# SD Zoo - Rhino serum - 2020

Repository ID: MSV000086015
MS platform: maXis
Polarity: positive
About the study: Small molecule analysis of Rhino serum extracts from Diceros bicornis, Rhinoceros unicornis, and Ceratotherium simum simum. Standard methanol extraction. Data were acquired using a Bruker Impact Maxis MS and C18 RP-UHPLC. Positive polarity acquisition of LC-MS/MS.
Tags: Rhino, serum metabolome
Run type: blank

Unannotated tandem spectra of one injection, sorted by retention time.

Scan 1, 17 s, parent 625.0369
tall (30-100%):
622.0287
medium (10-30%):
623.0322 540.0047
short (0-10%):
477.9900 558.0157

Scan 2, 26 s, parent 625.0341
tall (30-100%):
622.0285
medium (10-30%):
623.0319 540.0063
short (0-10%):
477.9908 558.0185 393.9706

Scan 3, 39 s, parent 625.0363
tall (30-100%):
622.0289
medium (10-30%):
623.0319 540.0060
short (0-10%):
477.9886 558.0166

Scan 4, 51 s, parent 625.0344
tall (30-100%):
622.0287
medium (10-30%):
623.0317 540.0067
short (0-10%):
477.9894 558.0157

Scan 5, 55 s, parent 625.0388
tall (30-100%):
622.0286
medium (10-30%):
623.0325 540.0069
short (0-10%):
477.9899 558.0200 475.9958 393.9709

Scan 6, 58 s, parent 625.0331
tall (30-100%):
622.0289
medium (10-30%):
623.0325 540.0061
short (0-10%):
477.9897 558.0167

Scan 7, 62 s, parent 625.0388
tall (30-100%):
622.0286
medium (10-30%):
623.0316 540.0057
short (0-10%):
477.9894 558.0168 475.9950

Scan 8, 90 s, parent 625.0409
tall (30-100%):
622.0288
medium (10-30%):
623.0328 540.0072
short (0-10%):
477.9896 558.0176 393.9702

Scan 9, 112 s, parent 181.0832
tall (30-100%):
141.9583 159.9694 181.0836 125.9854 169.0854 158.0027 150.0139 128.9508
medium (10-30%):
132.0036 158.9617 173.0768 143.9964 176.9738 163.9401

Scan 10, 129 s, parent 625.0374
tall (30-100%):
622.0284
medium (10-30%):
623.0315 540.0049
short (0-10%):
477.9904 558.0159

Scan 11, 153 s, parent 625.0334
tall (30-100%):
622.0292
medium (10-30%):
623.0317 540.0070
short (0-10%):
477.9900 558.0162

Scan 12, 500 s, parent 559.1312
tall (30-100%):
559.1332
short (0-10%):
223.0911 237.1143 295.1523 251.1303 209.0783 80.9467 123.0391 557.3453 282.0514 299.0782 253.1400 283.1247 181.0835

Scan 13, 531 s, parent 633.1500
tall (30-100%):
633.1469
short (0-10%):
123.0419 237.1101 255.1183 181.0854 225.0633 631.4444 195.1009 271.1161 137.0582 163.0749 223.0605 269.1376 313.1606

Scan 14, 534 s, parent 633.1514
tall (30-100%):
633.1511
short (0-10%):
357.0684 197.0780 195.1001 311.1456 277.1430 295.1491 329.1592 211.0943 225.0656 223.0671 237.1087 631.3298 209.0831

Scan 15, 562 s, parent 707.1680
tall (30-100%):
707.1697
short (0-10%):
356.0764 237.1100 251.1271 357.0726 329.1665 295.1602 181.0858 285.0149 255.1261 285.1337 211.0913 265.1036 381.2000

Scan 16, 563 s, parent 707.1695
tall (30-100%):
707.1687
short (0-10%):
357.0724 123.0415 237.1093 356.0714 385.1842 359.0264 73.0444 358.0682 181.0895 223.0635 137.0568 327.1388 295.1521

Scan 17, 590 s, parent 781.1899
tall (30-100%):
781.1871
short (0-10%):
356.0741 359.0282 299.0574 357.0681 301.0630 123.0420 209.0770 360.0263 137.0582 355.0698 311.1488 285.1278 351.1787

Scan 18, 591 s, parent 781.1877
tall (30-100%):
781.1892
short (0-10%):
237.1092 123.0413 357.0703 137.0576 223.0930 311.1525 177.0884 197.0800 181.0867 385.1852 779.3962 359.0327 195.1001

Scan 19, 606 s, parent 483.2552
tall (30-100%):
237.1097 123.0409 295.1516 195.0977 193.0824
medium (10-30%):
209.0764 481.2745 223.0929 137.0567 235.1329 181.0839 177.0892 253.1020 251.1226

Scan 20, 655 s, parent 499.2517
tall (30-100%):
237.1101 123.0415 181.0835 235.1305 195.0983 209.0795
medium (10-30%):
251.1247 497.2745 223.0925 295.1496 193.0834 179.0654 267.1204 158.9639

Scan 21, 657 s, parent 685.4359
tall (30-100%):
685.4360
short (0-10%):
123.0420 137.0564 295.1533 197.0798 323.1435 237.1105 311.1475 341.1605 181.0817 251.1241 369.1890 329.1586 269.1406

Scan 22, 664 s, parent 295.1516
tall (30-100%):
179.0676 237.1096
medium (10-30%):
235.0922 195.0989 295.1521 180.0726 123.0401
short (0-10%):
90.9779 293.1364 238.1134 235.1287 221.1171 181.0822 158.9636

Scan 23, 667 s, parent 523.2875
tall (30-100%):
209.0773 123.0412 181.0824 235.1311 279.1211 158.9652 521.2756 293.1308 295.1534 179.0678 291.1555 335.1803 195.0994 223.0935

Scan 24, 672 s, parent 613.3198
tall (30-100%):
181.0849 237.1100 209.0795 295.1493 123.0414 323.1459 137.0574 611.3284 195.0985 197.0787 311.1465 193.0847 309.1667 158.9647

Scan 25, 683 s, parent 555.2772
tall (30-100%):
123.0413 237.1099 295.1512 195.0985 197.0789 235.1320 193.0810 181.0821 552.6411 251.1233 553.2988 311.1447 309.1283 209.0780

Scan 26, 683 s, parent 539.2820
tall (30-100%):
282.2804
medium (10-30%):
283.2842 123.0413 237.1104 281.2955 299.3080 295.1538 195.0983 539.2800 235.1313 537.2632
short (0-10%):
351.1735 293.1344 137.0573

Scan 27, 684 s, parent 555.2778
tall (30-100%):
123.0418 237.1100 553.3000 235.1308 251.1278 295.1538 193.0836 181.0847 195.0981 209.0782 351.1770 179.0679 197.0782 137.0570

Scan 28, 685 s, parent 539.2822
tall (30-100%):
282.2789
medium (10-30%):
123.0416 299.3049 237.1086 283.2852 295.1499 235.1316 195.0991 281.2950 539.2849 251.1274 181.0853 209.0788
short (0-10%):
537.2670

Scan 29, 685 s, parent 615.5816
tall (30-100%):
615.5799
medium (10-30%):
123.0408 237.1089 295.1512
short (0-10%):
181.0831 195.0977 197.0799 329.1564 137.0576 311.1461 179.0673 209.0788 313.1635 193.0818

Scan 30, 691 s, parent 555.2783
tall (30-100%):
123.0412 195.0987 181.0843 237.1092 295.1505 193.0819 158.9658 351.1771 209.0782 555.2772 552.6349 179.1050 311.1469 553.2949

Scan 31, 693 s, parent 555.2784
tall (30-100%):
123.0405 237.1090 181.0826 553.2962 195.0985 251.1251 555.2762 193.0820 295.1528 197.0783 307.1502 552.6362 226.9520 90.9761

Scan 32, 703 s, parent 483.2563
tall (30-100%):
237.1093 123.0416 295.1497 179.0672 181.0804 481.2613 483.2575 195.0993 235.1303
medium (10-30%):
209.0788 137.0570 223.0939 193.0836 293.1385

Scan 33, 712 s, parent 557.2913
tall (30-100%):
123.0418 195.0997 181.0848 237.1088 295.1509 197.0768 311.1495 158.9639 179.0701 557.2985 235.1279
medium (10-30%):
226.9532 555.2742 209.0791

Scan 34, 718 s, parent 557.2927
tall (30-100%):
237.1093 123.0405 181.0818 295.1544 557.2973 195.0979 179.0677 251.1271 137.0571 253.1011 555.3141 197.0780 293.1360 179.1042
